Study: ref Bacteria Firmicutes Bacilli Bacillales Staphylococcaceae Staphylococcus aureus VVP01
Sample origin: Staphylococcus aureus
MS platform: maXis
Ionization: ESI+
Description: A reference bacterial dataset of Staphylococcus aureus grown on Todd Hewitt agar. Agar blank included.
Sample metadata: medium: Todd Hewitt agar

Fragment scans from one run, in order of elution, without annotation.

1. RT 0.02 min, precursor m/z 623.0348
207.0486  32, 289.9482  26, 292.9239  23, 331.9577  34, 351.9583  52
352.9795  34, 354.9279  21, 371.8969  33, 373.9634  25, 376.8356  28
394.0223  28, 413.9671  42, 415.9647  35, 475.9953  20, 477.9920  20
495.2003  29, 540.0095  83, 558.0138  23, 620.8774  30, 621.2759  22
623.0269  100

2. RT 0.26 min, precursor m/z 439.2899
86.0977  19, 98.0597  11, 116.0719  32, 126.0558  11, 133.0624  11
147.0810  11, 169.1322  42, 176.0642  15, 183.1496  100, 184.1525  17
185.1631  6, 197.1274  13, 201.1203  7, 211.1435  89, 212.1486  10
213.0856  13, 214.0047  6, 227.1021  21, 229.1528  47, 230.1123  26
231.1104  6, 244.1263  10, 249.0605  9, 324.2241  7, 326.2051  11
337.1500  6, 342.1467  7, 437.2310  9

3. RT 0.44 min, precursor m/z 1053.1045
132.1038  12, 136.0684  3, 355.1562  4, 468.2430  3, 912.0883  3
922.0098  100, 923.0132  20, 924.0177  7

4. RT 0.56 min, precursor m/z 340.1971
84.0452  14, 102.0554  8, 110.0719  100, 120.0812  10, 121.0434  12
125.0774  7, 130.0502  21, 131.0559  7, 138.1003  7, 147.0788  25
147.1178  8, 156.0453  7, 156.0815  7, 156.9775  13, 158.0657  7
169.1323  7, 174.9884  10, 180.1088  8, 191.0317  7, 195.0786  14
205.1391  8, 209.1012  7, 211.1379  7, 223.0499  9, 227.1100  11
230.1146  8, 244.1233  20, 291.1739  8

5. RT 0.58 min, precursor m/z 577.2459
129.1025  13, 141.1280  8, 171.0753  16, 180.9100  8, 182.0884  8
187.1065  33, 189.0882  20, 190.0871  9, 201.1157  12, 202.1293  8
209.0897  9, 213.1205  11, 215.0987  8, 217.0816  100, 218.0857  10
226.0746  11, 227.0651  29, 229.1186  31, 244.0910  40, 245.0798  14
252.0516  8, 262.1024  13, 276.8166  8, 288.1530  12, 316.1496  34
344.1415  15, 366.1825  15, 445.1900  15

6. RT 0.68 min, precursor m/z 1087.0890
120.0809  7, 166.0845  33, 167.0922  9, 188.0803  5, 190.0795  9
367.1772  8, 368.3742  9, 469.2973  8, 512.1875  5, 921.4958  9
922.0078  100, 922.1624  7, 922.8381  8, 923.0085  34, 924.0065  9

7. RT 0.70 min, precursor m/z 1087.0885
120.0783  7, 130.0880  6, 146.1741  4, 166.0869  27, 188.0640  5
252.0862  4, 365.1075  4, 445.0753  4, 512.2036  4, 543.4749  6
619.4361  5, 654.2333  5, 690.9790  4, 906.0854  3, 921.1460  5
921.5805  5, 922.0082  100, 923.0149  26, 924.0134  8

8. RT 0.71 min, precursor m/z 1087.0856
120.0836  6, 164.0928  4, 166.0862  22, 167.0913  3, 188.0718  4
485.1913  6, 921.7555  5, 922.0104  100, 922.1854  8, 923.0070  18
923.9771  3, 924.0175  8

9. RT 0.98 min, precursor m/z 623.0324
88.0431  27, 106.1052  27, 182.9720  26, 203.1026  29, 230.1236  29
243.2022  44, 245.1250  27, 286.1381  30, 330.1885  27, 393.1386  29
395.9669  18, 413.9701  18, 416.9774  31, 430.1953  23, 457.9839  21
477.9909  69, 518.2579  26, 540.0043  69, 558.0189  40, 621.2690  18
621.4319  28, 623.0349  100

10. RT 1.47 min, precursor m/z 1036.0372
115.0387  13, 116.0375  13, 116.0686  26, 130.0881  13, 138.0583  14
190.0796  13, 203.2217  15, 205.0878  13, 229.1206  12, 310.2277  11
355.1489  11, 362.1626  13, 422.2469  12, 425.1686  14, 435.0507  13
526.2217  14, 543.5541  13, 580.2695  12, 651.4605  13, 654.9611  13
665.5552  14, 718.0680  12, 810.2877  12, 922.0027  17, 924.0028  11
943.9916  100, 944.9922  18, 946.0010  17

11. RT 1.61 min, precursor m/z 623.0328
120.0851  23, 189.0858  40, 191.0316  25, 198.1050  27, 212.9159  26
216.1040  22, 228.1345  27, 245.0751  24, 245.9441  23, 289.0913  24
303.9362  25, 329.9933  23, 331.9599  25, 345.0317  25, 348.0478  22
351.2371  25, 376.2141  24, 393.9565  27, 395.6612  29, 395.9738  27
413.9909  29, 455.9894  29, 475.2546  29, 475.9873  29, 477.9878  84
494.0679  25, 540.0056  81, 623.0278  100

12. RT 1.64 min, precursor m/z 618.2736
45.9564  36, 100.0013  43, 101.0697  35, 127.9901  34, 167.0829  44
169.1296  40, 187.1092  32, 201.0848  43, 242.0873  33, 244.1268  40
261.1179  51, 262.1000  48, 273.1212  41, 355.1448  33, 356.1008  35
374.0272  32, 375.2141  39, 389.0263  33, 393.9643  41, 414.2622  36
419.9621  35, 469.7235  32, 475.9839  35, 477.9860  49, 490.2311  34
526.5086  49, 540.0025  100, 618.2739  35

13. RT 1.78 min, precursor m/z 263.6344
84.0456  17, 84.0857  12, 86.0991  16, 89.9615  17, 110.0708  100
111.0771  16, 113.0694  14, 120.0823  22, 130.0843  21, 141.0606  19
141.1067  12, 151.0107  16, 152.0973  14, 157.1422  14, 157.9931  16
166.0620  14, 169.0650  20, 170.0279  13, 175.0859  13, 181.0159  16
183.1468  12, 190.1288  17, 209.0869  12, 215.1495  15, 217.1017  12
227.1144  23, 234.1336  13, 245.1654  14

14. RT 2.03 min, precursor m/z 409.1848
110.0753  10, 118.0643  11, 130.0654  13, 130.0835  12, 136.0756  12
144.0803  15, 145.9435  12, 146.0622  51, 147.0622  20, 148.0621  11
159.0866  24, 166.1133  13, 170.0614  11, 170.2121  12, 175.7996  14
188.0692  100, 189.0758  12, 195.1448  11, 210.0885  12, 217.1252  14
218.0753  12, 234.1286  12, 235.1142  13, 249.9604  12, 250.7215  12
280.0907  12, 303.1328  11, 326.1767  13

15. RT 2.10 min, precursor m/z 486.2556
84.0456  17, 96.0105  19, 102.0513  16, 111.0891  17, 117.0073  17
129.1004  27, 131.1182  19, 148.0605  43, 171.0975  20, 188.0709  45
189.0694  24, 199.1107  16, 203.0856  17, 205.0820  18, 208.0992  16
210.0510  16, 213.1683  18, 217.0753  18, 225.0732  18, 225.1206  18
245.0004  19, 245.0720  17, 245.1144  100, 258.1169  15, 279.0734  17
306.1548  16, 337.1749  18, 342.2017  17

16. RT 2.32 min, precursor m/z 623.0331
118.0677  30, 152.0507  31, 167.9992  27, 197.1214  35, 205.0997  30
209.9646  32, 241.0894  38, 259.0939  25, 291.9382  53, 366.0163  35
372.9939  27, 374.0235  33, 436.1251  30, 455.9837  36, 460.2205  26
475.9949  35, 477.9919  31, 491.0724  29, 493.1451  25, 497.9908  25
506.5805  26, 533.8967  26, 540.0043  58, 541.0089  45, 541.0587  28
558.0134  35, 559.0124  37, 623.0270  100

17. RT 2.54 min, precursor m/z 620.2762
102.0393  50, 131.0580  55, 148.0585  71, 152.1071  76, 187.1419  71
196.0679  46, 197.1252  75, 228.1467  45, 229.8825  44, 230.1086  49
231.0954  100, 241.0791  66, 259.0890  69, 277.1054  61, 322.3072  46
345.1871  52, 354.0184  61, 360.1255  56, 370.1239  69, 409.2160  58
415.9723  67, 427.0849  46, 477.9885  84, 526.5020  49, 540.0095  90
541.0172  46, 558.0175  62, 567.1496  48

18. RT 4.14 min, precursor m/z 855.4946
183.1585  5, 195.1116  5, 229.1551  9, 263.1392  7, 280.1628  4
298.1745  9, 327.2269  5, 360.1899  100, 361.1926  19, 369.2428  6
396.2741  5, 397.2436  23, 398.2436  6, 399.2512  5, 410.1973  6
460.2564  6, 468.3138  12, 474.2538  5, 478.2974  10, 479.3131  7
496.3108  53, 497.3151  13, 498.3238  6, 593.3591  5, 594.3671  5
707.8228  5, 837.4632  5, 855.4873  37

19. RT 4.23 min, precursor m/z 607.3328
86.0973  8, 116.0711  8, 133.0627  8, 136.0757  9, 183.1469  15
185.1641  24, 213.0839  14, 213.1602  23, 218.1382  7, 230.1119  100
231.1167  11, 245.1274  9, 248.1554  8, 252.1282  7, 314.2072  7
337.2220  7, 342.1922  8, 342.2181  7, 346.1700  7, 354.1790  7
360.1988  6, 365.2171  18, 366.2118  9, 409.1904  6, 473.2740  8
474.2893  8, 592.3495  6, 594.3248  10

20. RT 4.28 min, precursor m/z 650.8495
116.0693  9, 120.0807  11, 173.1303  9, 201.1257  16, 229.1572  13
230.1131  100, 230.1492  11, 231.1138  11, 244.1261  19, 263.1444  10
300.1912  31, 301.1894  8, 337.2244  18, 360.1876  11, 360.2126  13
397.2403  9, 424.2135  8, 428.2684  9, 463.2535  13, 497.1301  8
515.1863  8, 538.1443  8, 562.2691  10, 581.3444  10, 594.3200  20
595.3173  10, 604.2664  8, 609.3506  13

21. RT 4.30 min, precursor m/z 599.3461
86.0964  32, 116.0745  19, 197.1257  16, 212.1033  20, 217.1305  34
229.1566  19, 230.1148  35, 245.1308  41, 263.1368  21, 296.1929  15
302.1509  19, 314.1797  25, 326.1972  20, 331.1569  17, 340.1287  30
360.1935  67, 361.2003  17, 365.2119  16, 395.2576  23, 402.7293  18
411.7427  16, 430.2172  16, 459.1991  17, 473.2769  100, 474.2802  22
476.2841  16, 496.3141  25, 526.2781  15

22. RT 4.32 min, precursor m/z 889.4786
126.0499  16, 134.0423  18, 187.1118  15, 217.1351  17, 226.1152  24
230.0752  15, 245.1256  29, 279.1663  15, 292.1004  19, 340.1380  17
344.1902  15, 360.1937  19, 383.2272  100, 384.2302  31, 385.2517  23
473.2711  24, 485.2349  20, 527.2705  15, 627.3514  64, 627.4061  21
629.3652  27, 649.3456  15, 661.3231  15, 765.3687  15, 791.3961  17
827.3918  16, 855.2874  18, 889.4786  77

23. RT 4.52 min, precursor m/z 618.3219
86.1006  41, 133.0797  41, 183.1516  51, 200.1415  38, 201.1326  39
217.1316  44, 218.1426  43, 229.1579  42, 231.1727  37, 245.1210  54
245.1808  39, 279.1763  43, 299.1516  37, 326.2087  51, 329.1169  45
342.1758  50, 357.1102  91, 359.1910  38, 391.7285  42, 454.7395  43
473.2713  85, 490.2310  39, 504.2748  37, 509.2866  40, 517.7689  45
596.3085  50, 596.8170  60, 618.3232  100

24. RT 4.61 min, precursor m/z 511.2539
84.0510  8, 95.0623  7, 119.0525  8, 130.0403  9, 130.0674  25
153.0524  8, 158.8764  8, 197.0962  8, 211.1385  9, 227.1172  87
227.1597  8, 228.1160  16, 229.0090  7, 229.1554  22, 233.1369  8
233.1903  7, 236.1310  8, 239.1271  9, 255.1129  100, 256.1149  28
263.1445  8, 283.1076  10, 304.9350  8, 311.6786  7, 324.1511  8
329.1487  10, 345.0871  9, 391.2094  10

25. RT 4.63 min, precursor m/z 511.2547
86.0973  19, 124.9965  11, 127.0630  14, 130.0645  20, 131.0693  10
135.0800  10, 148.0693  10, 171.1469  9, 180.0633  10, 192.1019  11
193.1310  10, 195.1131  10, 202.1122  9, 204.0850  10, 227.1179  100
227.1468  13, 228.1211  32, 239.1087  11, 251.1403  15, 255.1099  70
256.1136  19, 270.1496  9, 283.1099  23, 302.1053  10, 363.0406  11
373.0168  9, 466.6825  10, 480.2341  9

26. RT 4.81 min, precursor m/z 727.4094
86.0992  15, 115.0909  16, 116.0697  14, 132.1053  14, 142.1193  15
151.9921  15, 157.0602  15, 177.1148  16, 199.1166  14, 243.1156  15
253.1260  15, 256.1205  16, 287.1716  16, 298.1729  15, 340.1532  15
357.6561  16, 424.2395  15, 428.1993  19, 453.2323  15, 473.2710  100
474.2780  18, 475.2422  14, 532.3028  15, 537.2936  24, 581.8347  14
638.3566  15, 653.3499  25, 655.3787  15

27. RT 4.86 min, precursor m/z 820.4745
211.1433  9, 211.1704  7, 244.1487  8, 289.6831  8, 299.0383  7
342.1931  9, 376.1834  6, 393.7813  7, 473.2760  100, 473.3441  9
474.2782  42, 474.3494  7, 475.2737  10, 539.6446  7, 550.8826  7
612.9965  6, 621.8616  9, 671.4001  7, 693.4029  7, 718.6644  10
735.4092  7, 737.9343  7, 763.8575  7, 769.3947  7, 784.7947  7
810.4570  7, 811.9404  8, 820.4647  12

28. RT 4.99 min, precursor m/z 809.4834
80.0557  9, 116.0761  8, 146.0997  5, 165.0645  5, 185.1620  5
245.0442  6, 245.1344  5, 275.2083  5, 279.1633  5, 314.1863  6
342.1781  9, 355.0740  5, 381.1319  5, 443.2407  7, 455.2560  6
472.9652  5, 473.2735  100, 473.3428  6, 474.2766  31, 475.2783  10
476.9857  7, 572.2647  6, 572.3487  10, 657.9102  5, 703.5146  5
713.2552  5, 743.9194  6, 751.4588  6

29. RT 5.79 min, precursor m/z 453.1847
107.0863  8, 110.0753  9, 124.1114  10, 130.9920  11, 133.0695  11
185.0133  10, 193.9664  11, 199.1081  11, 203.9705  11, 213.2468  10
216.1421  9, 220.9174  10, 221.1331  11, 231.0232  9, 253.0911  9
257.1776  10, 262.0558  11, 277.1739  9, 293.1515  11, 295.1631  9
307.9140  9, 312.1388  9, 318.1415  13, 319.1092  13, 339.1711  13
359.2102  10, 389.0580  12, 453.1882  100

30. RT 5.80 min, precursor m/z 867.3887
133.0821  8, 143.0664  10, 197.0796  7, 202.1236  7, 216.2122  6
227.1059  7, 284.1476  6, 361.8032  7, 415.2014  8, 426.3827  6
437.1936  100, 438.1989  25, 439.1969  15, 446.2549  7, 451.5070  8
453.1731  39, 454.1761  14, 455.2038  11, 456.2136  10, 464.0797  10
473.2678  7, 506.2004  7, 544.1011  7, 554.1304  7, 587.2462  6
658.9098  7, 660.3770  6, 735.2369  9

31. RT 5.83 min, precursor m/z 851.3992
89.0654  9, 194.0881  9, 226.1183  8, 268.9648  10, 315.1665  7
345.3643  7, 350.3994  8, 352.1543  8, 355.0776  7, 394.8156  7
408.6530  8, 419.2420  10, 437.1939  100, 438.1966  33, 438.2574  7
438.3489  7, 439.2177  8, 453.1852  19, 499.0205  8, 539.1875  7
545.2329  7, 600.3834  7, 628.0502  7, 677.3406  7, 733.0015  10
776.3859  8, 807.9941  15, 847.2954  7

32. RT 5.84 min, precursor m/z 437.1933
105.0736  4, 125.0031  5, 130.9987  4, 133.0223  5, 149.0068  4
153.0204  5, 180.0899  4, 183.1494  4, 217.1162  4, 223.1269  4
228.9819  4, 255.1189  4, 258.2050  4, 260.1091  4, 261.1457  4
262.0878  4, 267.7760  4, 274.1635  4, 303.1157  11, 305.1281  4
317.1386  4, 323.1640  4, 343.1353  9, 345.0501  4, 355.1673  4
408.1265  4, 428.0176  4, 437.1924  100

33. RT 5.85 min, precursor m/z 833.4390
109.0764  19, 177.0880  11, 253.0497  12, 271.1338  12, 368.1490  11
382.2182  10, 384.9514  10, 391.0009  15, 401.2163  12, 419.4774  14
421.9320  11, 437.1396  13, 437.1956  100, 438.2020  25, 439.1982  12
453.1766  15, 453.3670  11, 520.9537  12, 528.1290  10, 531.0065  17
583.0764  11, 585.2722  10, 621.0103  10, 655.0723  12, 678.1890  14
687.0856  13, 715.9061  12, 733.3186  10

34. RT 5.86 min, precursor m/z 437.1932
107.0901  2, 113.0842  3, 117.0697  2, 118.9224  3, 123.0373  2
131.0078  5, 141.0146  2, 148.1031  2, 156.8159  2, 167.0163  2
186.9923  2, 199.0686  2, 205.0393  3, 207.1053  2, 208.1308  3
226.9021  2, 235.0347  3, 237.1576  2, 249.1406  2, 262.0460  3
270.0090  2, 303.1131  10, 305.1252  3, 317.1634  2, 363.8098  2
398.8665  3, 407.3599  3, 437.1920  100

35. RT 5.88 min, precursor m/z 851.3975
119.0807  5, 177.1092  6, 191.1058  4, 210.9566  4, 229.1535  4
250.2275  4, 310.2449  4, 379.1696  5, 416.2104  4, 437.1945  100
438.1964  31, 438.4612  5, 439.1981  5, 453.8922  5, 469.2240  4
519.0408  5, 523.1295  5, 528.5267  5, 543.7947  4, 578.1763  4
585.0127  5, 595.2165  5, 650.9527  5, 654.0859  4, 710.3058  4
756.2231  5, 780.3678  5, 808.0012  10

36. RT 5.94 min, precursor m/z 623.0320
161.1194  41, 185.1362  42, 192.1268  37, 199.1305  43, 207.1255  42
247.9310  40, 275.0268  32, 295.1562  31, 299.2516  33, 303.1259  44
378.9647  33, 409.1837  33, 412.1972  36, 427.7548  38, 437.0556  33
437.1900  84, 437.2717  51, 464.0796  34, 475.9398  40, 485.1565  38
490.0466  32, 519.0230  33, 523.3162  34, 539.9844  54, 558.0165  34
567.0454  37, 604.2279  35, 623.0391  100

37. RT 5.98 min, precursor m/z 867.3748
120.0873  4, 151.0083  4, 169.0211  4, 200.0994  5, 207.1713  4
230.0965  4, 307.0425  4, 316.1802  4, 353.4052  4, 377.2175  4
416.2714  4, 428.0508  4, 428.4745  4, 437.0597  5, 437.1949  52
438.2036  17, 439.2193  5, 453.1673  100, 454.1716  26, 455.1603  16
455.2174  4, 483.0089  5, 511.3839  4, 561.1106  4, 576.1039  5
607.1094  4, 633.1871  4, 665.9550  4

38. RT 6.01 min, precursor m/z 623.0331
113.1097  49, 123.1168  43, 133.0821  40, 145.0468  56, 151.0035  35
168.1127  36, 204.9854  33, 205.0423  33, 225.0764  34, 245.0224  34
246.9274  37, 337.1059  36, 343.9474  32, 383.2376  30, 392.1738  37
393.0088  30, 416.0900  43, 437.1933  59, 438.2014  39, 446.9188  37
484.9904  38, 535.0875  45, 540.9925  33, 545.2426  30, 556.8152  38
599.0109  31, 621.0984  31, 623.0326  100

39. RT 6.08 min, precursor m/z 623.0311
135.0824  29, 171.1262  22, 190.0385  26, 238.1262  24, 264.1647  22
271.1374  24, 299.2598  33, 299.2998  22, 337.1037  30, 337.2377  37
354.2728  23, 369.0768  29, 389.6700  22, 404.1608  30, 404.1967  30
413.1826  22, 425.2799  22, 437.1928  100, 438.1946  56, 439.1945  22
463.2664  27, 484.4607  22, 528.7557  22, 531.1262  22, 538.1542  31
589.8215  25, 621.3671  22, 623.0385  71

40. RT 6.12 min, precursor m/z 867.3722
437.1930  4, 453.1674  100, 454.1702  22, 455.1678  12, 456.1697  4

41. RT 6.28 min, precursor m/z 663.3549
55.9955  13, 139.0715  12, 169.1788  11, 189.1133  11, 190.1261  13
202.1038  11, 266.1425  13, 289.0813  13, 301.2563  11, 305.1609  11
311.9632  14, 322.2144  11, 323.1643  12, 331.1030  12, 350.1170  14
351.0138  11, 354.0558  11, 362.9498  15, 424.2303  13, 435.2831  14
437.1954  13, 466.2234  11, 499.1406  14, 509.2149  12, 563.0949  11
568.8884  14, 658.0477  11, 663.3555  100

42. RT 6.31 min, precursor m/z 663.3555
128.9682  16, 133.0818  17, 138.0490  18, 177.1094  20, 201.1132  17
213.1366  18, 231.1169  14, 249.0938  15, 252.1370  15, 268.1441  24
286.0239  15, 299.2689  16, 301.1771  16, 337.1095  16, 367.2079  13
375.9948  14, 376.1605  15, 383.1014  18, 406.2096  15, 406.9351  17
409.1872  17, 421.0142  17, 470.9571  14, 474.9821  22, 489.7212  17
516.0159  18, 623.3267  16, 663.3551  100

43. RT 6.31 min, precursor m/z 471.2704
97.1005  13, 105.0778  12, 124.1269  13, 151.1528  12, 153.1091  11
191.1030  11, 195.0988  17, 209.1590  11, 223.0114  14, 229.0484  11
243.2276  15, 245.9974  14, 261.2456  13, 267.0904  14, 281.1397  14
299.2563  100, 299.2905  21, 300.2606  17, 322.0646  13, 323.1787  14
335.1523  11, 353.1838  17, 379.0345  15, 391.0683  11, 395.1121  24
409.1759  11, 415.2785  14, 469.1469  11

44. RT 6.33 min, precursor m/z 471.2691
83.0844  16, 113.0125  12, 123.1180  11, 125.0922  11, 129.0924  13
143.0855  11, 152.1489  11, 153.0477  13, 155.0239  12, 165.0416  10
171.0457  11, 173.0169  12, 205.1078  11, 207.2206  13, 216.1276  13
233.0825  10, 241.2162  11, 243.2365  16, 247.0618  12, 283.1567  10
299.2564  100, 300.2628  45, 301.2634  11, 328.0897  12, 332.9470  10
335.1509  12, 395.0993  11, 455.3296  10

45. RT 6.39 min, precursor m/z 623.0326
206.9994  20, 245.9409  20, 247.1270  29, 261.1841  28, 279.1363  22
301.1749  24, 304.0746  21, 331.9449  29, 337.1093  32, 338.1135  21
340.8459  20, 343.1367  21, 379.1191  23, 380.8163  24, 383.1047  21
393.1461  20, 403.4212  21, 409.1873  22, 413.9663  30, 414.0351  24
415.9587  20, 430.8145  21, 455.9816  22, 475.9870  24, 540.0003  31
544.0076  23, 558.0179  38, 623.0305  100

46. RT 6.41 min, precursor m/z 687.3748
125.1031  9, 133.0681  12, 166.9776  12, 185.0752  9, 190.0464  10
203.1449  10, 211.0951  13, 316.1904  14, 318.0738  14, 318.1462  10
320.1797  10, 322.2639  10, 324.1796  14, 335.1490  32, 337.1060  16
353.1631  24, 360.2088  10, 367.0206  12, 370.1043  9, 408.1363  9
409.1862  100, 409.2560  10, 429.1739  10, 458.0391  9, 462.8722  14
508.1158  13, 525.1225  10, 585.5701  11

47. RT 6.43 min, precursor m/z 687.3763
109.0619  7, 124.0781  8, 159.0644  8, 177.1092  9, 231.1137  9
236.1271  8, 331.1679  7, 335.1474  16, 336.1489  8, 337.1011  10
345.1758  7, 353.1616  7, 354.1678  12, 360.1902  9, 366.1341  9
376.1717  9, 381.1192  9, 394.0219  7, 396.9869  8, 409.1898  100
410.1978  17, 411.3055  7, 448.2010  9, 498.4876  7, 586.3405  9
596.3157  8, 637.5262  7, 644.3354  8

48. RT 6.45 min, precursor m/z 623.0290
124.0825  48, 155.1029  42, 206.0739  42, 213.9527  51, 242.0935  47
245.1280  46, 263.1348  42, 277.1439  53, 290.1163  41, 301.1689  53
308.1476  42, 312.1561  47, 337.1383  55, 344.1866  55, 347.1915  51
392.9689  64, 395.9735  59, 406.7623  52, 447.3218  42, 511.1364  54
512.1616  46, 525.2959  47, 538.3336  57, 540.0070  69, 546.2497  47
549.2785  44, 567.1871  51, 623.0341  100

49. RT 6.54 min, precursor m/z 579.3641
93.9184  5, 95.0895  5, 103.0882  6, 124.0870  5, 133.0844  11
141.1020  6, 153.0918  5, 155.0164  6, 167.0678  6, 176.1001  7
198.9986  6, 211.1155  5, 227.0250  5, 260.8344  6, 283.0026  5
290.1435  5, 299.1594  17, 299.2034  6, 300.1782  6, 301.1774  100
302.1807  28, 303.1868  6, 353.1660  9, 370.7207  5, 371.3180  5
442.1070  5, 479.0500  6, 577.4058  6

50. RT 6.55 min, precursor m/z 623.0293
106.0621  45, 125.9964  44, 131.0615  53, 158.9742  33, 188.1140  48
228.9761  33, 253.0120  36, 289.1488  37, 301.1754  41, 331.9826  39
335.1412  36, 335.2286  35, 345.1711  40, 360.1828  34, 360.6848  39
377.2407  45, 437.1885  39, 452.1407  43, 475.9888  48, 477.9652  41
477.9977  36, 482.1573  35, 503.3017  34, 539.9993  52, 569.1586  42
579.3051  39, 614.0453  39, 623.0307  100

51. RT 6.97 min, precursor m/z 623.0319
129.0336  36, 172.9828  35, 212.9798  29, 242.1154  31, 280.3037  30
281.2097  36, 281.2597  27, 287.1546  32, 327.2008  27, 344.1943  28
344.8880  34, 346.1703  27, 358.8900  28, 365.3018  38, 369.1646  29
393.9600  33, 400.1145  32, 411.7413  30, 477.9838  58, 540.0065  100
558.0173  37, 575.2455  34, 619.3772  30, 619.4267  31, 620.3643  33
621.1992  28, 621.4249  47, 623.0316  95
